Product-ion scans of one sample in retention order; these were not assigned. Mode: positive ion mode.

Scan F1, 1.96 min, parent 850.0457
175.989 5%
208.922 7%
242.007 6%
256.958 7%
271.903 7%
298.920 6%
301.933 6%
348.001 6%
377.006 5%
380.895 6%
441.946 7%
441.988 6%
451.968 7%
454.943 6%
489.975 5%
517.050 6%
520.064 7%
523.950 13%
526.744 6%
543.964 9%
561.967 7%
563.971 13%
595.848 5%
650.946 6%
657.075 6%
680.773 10%
703.507 7%
765.489 5%
787.882 7%
789.992 5%
807.997 100%
809.002 37%
809.083 5%
810.006 6%
810.330 5%
834.712 5%

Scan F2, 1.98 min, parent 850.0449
83.021 10%
197.013 11%
231.902 6%
233.982 6%
245.940 9%
261.105 8%
294.974 10%
299.935 6%
329.978 9%
339.935 9%
348.970 7%
386.857 6%
411.944 7%
420.821 7%
431.961 6%
432.932 7%
439.988 8%
441.996 8%
469.951 6%
481.008 18%
484.719 8%
543.954 11%
586.963 6%
596.957 11%
599.711 9%
655.984 7%
657.929 7%
672.931 6%
694.873 6%
727.191 6%
801.945 8%
807.995 100%
808.985 37%
809.981 9%
848.056 6%
850.047 84%

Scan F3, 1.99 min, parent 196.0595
118.939 8%
121.006 7%
121.029 100%
122.031 35%
138.061 10%
148.974 9%
151.095 5%
163.047 16%
166.985 8%
173.982 7%
176.011 19%
186.936 12%

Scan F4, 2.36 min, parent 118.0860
118.087 100%
118.121 24%

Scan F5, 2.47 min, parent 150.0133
84.959 9%
122.021 10%
132.004 10%
150.014 100%

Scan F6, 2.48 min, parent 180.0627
95.974 8%
98.983 10%
134.985 10%
135.055 28%
139.966 11%
157.975 32%
180.066 100%

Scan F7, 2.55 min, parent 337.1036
123.089 13%
136.071 11%
143.058 9%
156.107 11%
162.050 18%
189.058 10%
189.086 14%
190.081 9%
194.935 11%
203.017 9%
205.102 8%
208.040 12%
232.016 12%
253.970 11%
262.028 9%
278.247 6%
278.974 14%
297.013 9%
305.999 10%
307.984 9%
308.035 9%
312.056 10%
316.925 10%
318.978 9%
319.288 18%
335.156 8%
337.102 100%

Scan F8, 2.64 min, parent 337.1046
120.083 10%
122.986 11%
136.077 13%
140.979 9%
155.047 10%
165.070 9%
168.012 15%
171.951 8%
176.944 10%
190.047 11%
198.962 10%
203.149 14%
206.007 10%
207.037 11%
208.910 6%
211.000 15%
221.014 14%
231.053 14%
232.062 10%
258.106 14%
265.057 9%
266.906 8%
267.876 8%
288.992 12%
296.048 5%
306.955 12%
310.993 8%
321.218 8%
331.978 11%
332.864 8%
335.147 10%
337.104 100%

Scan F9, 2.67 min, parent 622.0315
181.964 11%
210.919 7%
230.033 6%
233.959 9%
235.990 7%
245.935 6%
265.945 6%
274.933 6%
285.069 7%
285.793 9%
297.988 9%
312.934 9%
322.992 6%
332.063 7%
345.017 13%
351.964 12%
372.026 7%
396.953 10%
402.796 6%
411.985 10%
413.973 8%
415.969 6%
430.985 11%
438.974 9%
441.080 15%
455.969 7%
459.111 6%
464.782 8%
477.988 14%
520.015 12%
523.938 12%
540.001 8%
571.835 7%
594.780 7%
611.864 7%
622.031 100%

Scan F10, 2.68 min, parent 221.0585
113.955 6%
129.054 14%
142.087 10%
151.024 7%
160.100 7%
165.073 9%
174.992 6%
179.119 13%
182.081 7%
185.080 6%
186.089 60%
199.954 5%
211.010 7%
221.057 100%

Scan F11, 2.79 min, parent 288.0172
86.098 13%
122.028 9%
127.039 16%
146.056 4%
146.084 10%
148.044 16%
154.068 8%
161.043 6%
162.056 69%
163.058 9%
164.029 5%
168.034 12%
169.016 10%
176.955 12%
217.001 7%
227.069 8%
229.100 7%
235.965 5%
240.120 7%
242.010 100%
243.016 21%
244.014 5%
256.938 11%
258.924 9%
262.999 6%
268.137 9%
270.012 35%
271.017 10%
281.103 7%
281.916 11%
286.077 7%
286.143 17%
288.016 21%

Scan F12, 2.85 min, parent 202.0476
95.086 6%
107.083 8%
121.063 16%
126.001 4%
132.046 6%
142.068 9%
161.941 6%
162.989 10%
165.097 9%
168.138 7%
177.975 9%
184.974 7%
186.149 6%
187.115 8%
189.058 12%
202.046 100%

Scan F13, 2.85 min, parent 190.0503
87.043 7%
116.990 10%
144.043 15%
150.010 4%
158.973 5%
162.053 63%
162.087 6%
163.058 16%
164.996 9%
167.976 9%
170.964 7%
171.990 6%
174.006 7%
186.957 8%
190.047 100%

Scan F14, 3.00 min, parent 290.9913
110.096 6%
122.068 5%
127.038 17%
140.142 7%
161.024 6%
176.800 4%
193.049 6%
201.037 7%
202.085 10%
209.004 7%
210.917 5%
211.034 34%
219.085 5%
227.200 8%
230.018 10%
231.009 4%
232.113 5%
233.128 4%
234.084 7%
239.029 11%
245.028 6%
247.082 5%
248.971 7%
249.118 5%
267.091 5%
275.255 6%
290.991 100%

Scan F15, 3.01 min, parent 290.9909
116.069 7%
122.023 8%
139.037 7%
141.088 5%
149.058 7%
151.056 4%
164.037 3%
171.042 5%
189.011 9%
189.041 4%
189.062 6%
202.037 9%
203.024 6%
205.141 4%
210.125 4%
211.045 11%
212.039 9%
229.021 6%
246.040 5%
252.038 6%
275.965 5%
276.262 5%
288.965 5%
290.995 100%

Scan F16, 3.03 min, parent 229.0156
131.974 4%
135.048 4%
147.115 5%
148.052 3%
149.060 100%
150.048 5%
150.064 6%
168.113 6%
168.974 3%
181.954 8%
182.083 8%
184.120 5%
186.954 13%
187.005 4%
194.972 6%
195.063 3%
209.987 4%
214.151 4%
220.986 4%
227.131 5%
229.016 79%

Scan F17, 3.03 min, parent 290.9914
127.043 8%
136.063 7%
154.051 11%
164.041 27%
171.094 11%
173.095 5%
177.093 10%
187.020 8%
202.947 6%
202.991 8%
210.992 9%
211.034 40%
212.051 14%
220.094 8%
221.043 13%
227.062 10%
230.006 9%
235.108 8%
240.028 6%
242.164 10%
245.073 13%
251.081 12%
275.096 9%
283.037 10%
285.025 7%
289.167 6%
290.991 100%

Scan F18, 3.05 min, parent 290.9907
122.028 9%
150.063 9%
153.049 13%
185.040 10%
203.001 9%
208.011 11%
211.032 29%
212.036 23%
220.899 13%
223.008 12%
224.024 7%
224.067 9%
227.197 10%
229.016 14%
230.037 11%
256.094 8%
257.032 27%
275.148 12%
281.342 14%
289.135 5%
289.174 13%
290.988 100%

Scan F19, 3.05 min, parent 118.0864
108.015 8%
118.086 100%

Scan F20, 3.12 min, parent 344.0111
121.073 13%
122.030 9%
161.031 9%
182.031 14%
183.977 9%
205.019 28%
206.014 9%
209.007 9%
212.985 10%
217.084 20%
218.995 9%
220.990 58%
222.973 11%
223.027 69%
230.988 11%
233.991 9%
235.969 11%
236.985 13%
237.989 9%
239.002 98%
240.006 19%
241.040 100%
250.992 15%
257.000 9%
266.096 18%
280.002 8%
283.071 12%
302.922 10%
302.991 9%
318.946 25%
320.997 90%
322.005 14%
322.981 8%
331.985 10%
336.966 40%
337.961 13%

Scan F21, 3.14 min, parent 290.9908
146.026 6%
173.037 6%
175.117 5%
177.092 4%
193.092 4%
209.042 4%
209.158 4%
210.011 5%
211.035 100%
212.038 6%
213.038 4%
230.022 5%
230.052 4%
231.019 4%
271.160 10%
272.103 6%
273.035 4%
277.063 7%
282.037 6%
287.050 3%
288.964 4%
289.117 3%
290.992 96%

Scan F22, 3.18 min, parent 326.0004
121.064 5%
132.993 4%
149.062 8%
167.067 9%
187.008 17%
188.010 4%
188.108 4%
199.015 4%
201.014 6%
203.124 6%
204.007 5%
205.017 48%
209.026 32%
215.027 4%
221.015 4%
222.980 5%
223.028 100%
224.023 4%
224.067 4%
238.031 5%
239.072 4%
241.007 5%
241.040 86%
243.044 7%
247.092 4%
249.262 5%
258.955 5%
265.058 5%
267.272 4%
279.000 4%
284.912 5%
302.980 23%
311.997 4%
320.958 4%
320.996 63%
322.982 4%

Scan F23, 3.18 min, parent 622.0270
125.992 12%
163.122 7%
175.041 6%
185.950 5%
189.053 6%
211.030 8%
246.928 5%
248.906 5%
269.013 5%
278.151 6%
287.951 6%
288.989 5%
289.938 6%
290.993 14%
293.029 5%
309.958 5%
320.981 6%
350.985 5%
370.956 6%
373.150 5%
374.122 8%
379.213 8%
393.699 7%
400.023 5%
414.233 5%
415.970 10%
446.017 6%
475.997 8%
477.987 8%
519.998 5%
539.997 11%
540.112 7%
540.961 8%
558.971 6%
619.347 5%
622.024 100%

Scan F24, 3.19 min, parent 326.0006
121.061 10%
130.063 5%
145.060 4%
146.082 5%
147.050 4%
149.056 16%
171.035 4%
184.994 8%
185.996 6%
187.008 7%
189.053 5%
203.002 5%
205.016 46%
207.054 6%
207.108 5%
208.997 6%
209.027 42%
210.035 6%
215.012 6%
220.998 5%
223.029 100%
227.022 7%
230.055 5%
232.033 5%
239.134 5%
241.039 78%
272.010 7%
274.998 7%
284.981 6%
285.278 6%
302.989 12%
305.021 5%
306.992 9%
320.935 6%
320.997 58%
321.996 5%

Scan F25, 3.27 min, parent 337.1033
115.037 14%
140.066 8%
145.046 12%
161.955 12%
163.023 10%
175.077 6%
189.095 10%
205.991 10%
206.046 7%
220.008 7%
227.124 9%
231.112 6%
235.992 8%
242.105 9%
245.062 9%
249.008 13%
252.119 8%
257.158 7%
267.035 8%
269.839 8%
284.086 19%
286.068 11%
292.967 7%
293.000 6%
294.007 18%
299.144 7%
304.197 8%
310.075 9%
316.915 8%
317.108 6%
320.236 6%
321.001 6%
328.915 8%
335.075 16%
335.162 10%
337.105 100%

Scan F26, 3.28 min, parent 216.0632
85.027 7%
88.037 4%
94.027 5%
99.062 4%
110.975 4%
118.976 4%
130.094 4%
133.047 2%
139.008 5%
157.976 3%
158.047 3%
162.062 6%
170.982 4%
200.109 3%
216.065 100%

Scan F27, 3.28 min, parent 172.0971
76.037 5%
84.950 6%
95.085 9%
99.077 6%
115.962 9%
126.093 8%
129.935 9%
129.984 10%
130.010 18%
131.013 8%
148.019 7%
149.979 6%
150.015 24%
168.011 6%
172.095 100%

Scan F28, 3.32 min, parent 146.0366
86.956 21%
91.052 88%
116.997 38%
118.940 20%
119.049 36%
122.002 42%
122.022 100%
123.025 16%
124.051 52%
133.045 31%
136.052 13%
136.955 42%
146.037 78%

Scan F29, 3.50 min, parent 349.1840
115.973 9%
126.056 10%
127.059 7%
133.107 7%
134.095 6%
146.095 6%
148.078 8%
149.097 10%
155.103 9%
162.124 8%
164.063 7%
171.046 7%
179.986 5%
184.046 5%
192.031 6%
202.128 9%
206.121 6%
212.984 5%
228.077 9%
241.162 10%
254.078 6%
257.085 7%
260.996 8%
264.986 6%
272.055 10%
274.106 10%
305.195 6%
312.232 7%
316.133 8%
322.955 8%
327.011 11%
346.182 7%
346.995 6%
347.164 21%
349.185 100%

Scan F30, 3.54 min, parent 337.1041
93.070 14%
118.065 14%
132.079 8%
140.050 9%
146.058 9%
146.878 9%
149.045 12%
158.929 11%
160.031 9%
162.055 23%
164.074 9%
170.992 8%
187.142 8%
195.028 8%
203.021 8%
211.106 8%
216.006 9%
220.002 9%
226.042 10%
231.172 9%
243.129 9%
261.037 14%
276.095 9%
276.221 11%
279.186 9%
281.956 9%
282.804 10%
285.181 9%
286.052 10%
291.115 13%
298.032 10%
308.987 9%
317.084 8%
335.113 16%
335.148 12%
337.106 100%

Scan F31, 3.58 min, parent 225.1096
81.070 5%
107.084 4%
109.068 5%
110.077 8%
120.034 6%
126.952 7%
127.075 4%
145.031 4%
148.070 9%
151.117 10%
153.054 7%
157.072 8%
159.968 16%
160.118 6%
160.977 6%
161.966 4%
166.076 7%
167.027 6%
167.070 9%
167.101 5%
168.020 5%
172.024 3%
173.037 5%
178.020 8%
180.151 4%
182.972 4%
184.974 4%
190.080 5%
191.104 4%
207.059 7%
207.133 5%
208.114 4%
212.076 14%
214.049 7%
225.109 100%

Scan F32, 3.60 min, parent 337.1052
97.032 12%
116.046 15%
116.068 10%
118.064 12%
140.978 12%
144.043 23%
145.045 11%
154.156 9%
162.055 100%
163.062 15%
165.035 10%
173.099 10%
174.043 10%
183.115 12%
186.021 9%
199.849 15%
202.068 9%
204.010 8%
206.078 10%
216.030 10%
217.124 10%
218.926 11%
229.059 13%
236.029 9%
236.057 9%
239.077 10%
243.136 9%
248.001 11%
257.151 10%
258.069 11%
259.055 11%
263.164 12%
291.199 9%
297.064 13%
335.092 9%
337.105 75%

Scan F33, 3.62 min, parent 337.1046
107.054 9%
121.029 12%
135.001 6%
146.063 12%
151.043 10%
162.055 48%
173.088 7%
174.057 7%
180.095 10%
188.042 11%
189.114 9%
190.083 7%
192.092 8%
205.012 9%
211.146 6%
213.122 9%
215.081 6%
219.067 6%
226.162 9%
241.040 6%
246.027 7%
247.056 15%
253.085 12%
255.048 6%
255.139 8%
265.021 11%
268.906 7%
271.030 6%
274.101 12%
286.948 6%
294.036 8%
311.070 8%
318.126 9%
322.075 9%
333.398 8%
337.109 100%

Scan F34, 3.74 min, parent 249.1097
83.021 10%
121.061 7%
125.023 12%
130.064 19%
131.043 10%
134.861 9%
143.092 10%
145.068 10%
148.064 13%
159.012 7%
168.065 12%
177.091 10%
189.125 10%
201.036 5%
202.085 10%
212.053 10%
213.041 15%
222.100 9%
233.089 12%
241.038 7%
247.061 11%
249.109 100%

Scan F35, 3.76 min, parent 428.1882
130.046 1%
137.023 2%
168.991 1%
170.070 1%
186.080 3%
196.094 1%
199.075 5%
200.080 1%
203.052 3%
204.091 1%
209.145 1%
222.098 1%
226.107 1%
228.085 1%
245.122 1%
248.085 3%
248.125 7%
250.148 2%
252.073 1%
252.113 1%
253.069 1%
254.112 2%
255.066 100%
255.140 1%
256.071 13%
284.996 1%
370.669 1%
385.169 2%
386.168 2%
403.149 1%
403.176 1%
405.168 1%
410.178 2%

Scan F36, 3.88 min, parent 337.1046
99.042 14%
133.098 9%
156.014 7%
160.105 11%
162.023 7%
163.017 8%
174.898 9%
181.101 9%
187.114 10%
212.137 9%
213.046 10%
221.112 9%
230.958 14%
238.010 8%
246.106 7%
251.065 10%
276.973 10%
277.100 11%
277.183 8%
285.206 7%
289.253 8%
294.061 7%
294.871 9%
294.930 9%
296.017 9%
297.119 8%
300.061 9%
313.208 12%
315.164 9%
323.897 10%
331.040 8%
332.938 10%
335.125 16%
335.185 13%
335.250 9%
337.107 100%

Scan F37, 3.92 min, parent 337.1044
76.021 7%
102.924 11%
123.045 8%
127.065 9%
128.042 6%
128.061 8%
129.070 6%
156.097 8%
158.965 7%
164.074 6%
176.136 7%
198.995 10%
207.118 8%
221.974 6%
228.152 7%
231.207 7%
240.000 10%
255.178 6%
261.105 7%
261.910 9%
274.065 8%
275.048 7%
277.101 6%
294.913 8%
301.105 9%
301.145 7%
303.929 9%
309.026 10%
315.022 9%
317.093 10%
319.190 14%
320.120 6%
335.146 8%
335.177 6%
335.233 14%
337.105 100%

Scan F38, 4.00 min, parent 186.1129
77.991 14%
83.087 12%
90.946 11%
111.079 29%
114.969 15%
135.947 11%
138.068 10%
140.112 18%
143.948 10%
145.026 11%
145.932 7%
145.996 10%
153.990 9%
161.969 15%
162.994 17%
163.112 9%
164.051 11%
167.110 12%
167.897 7%
174.044 7%
176.981 9%
181.004 11%
181.956 20%
186.111 100%

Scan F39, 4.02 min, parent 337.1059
98.979 13%
132.988 12%
148.120 16%
157.094 7%
160.083 7%
165.087 14%
166.111 11%
175.130 7%
180.035 9%
187.073 17%
201.011 9%
203.005 6%
210.076 13%
217.127 16%
218.023 12%
221.079 11%
225.162 8%
228.791 9%
264.015 15%
283.195 12%
295.004 11%
297.080 13%
299.235 6%
335.150 14%
335.186 9%
335.233 8%
337.102 100%

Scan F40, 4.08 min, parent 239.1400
103.951 14%
117.070 16%
134.095 100%
152.078 26%
159.028 15%
163.053 16%
193.132 22%
193.940 18%
195.861 22%
197.125 39%
208.998 19%
218.009 16%
223.140 16%
239.137 65%

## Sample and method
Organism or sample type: Mus musculus
MS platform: Bruker impact HD (Q-TOF)
Preparation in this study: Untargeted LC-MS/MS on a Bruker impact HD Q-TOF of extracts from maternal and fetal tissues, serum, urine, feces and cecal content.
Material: urine
Time: embryonic day 17.5
Data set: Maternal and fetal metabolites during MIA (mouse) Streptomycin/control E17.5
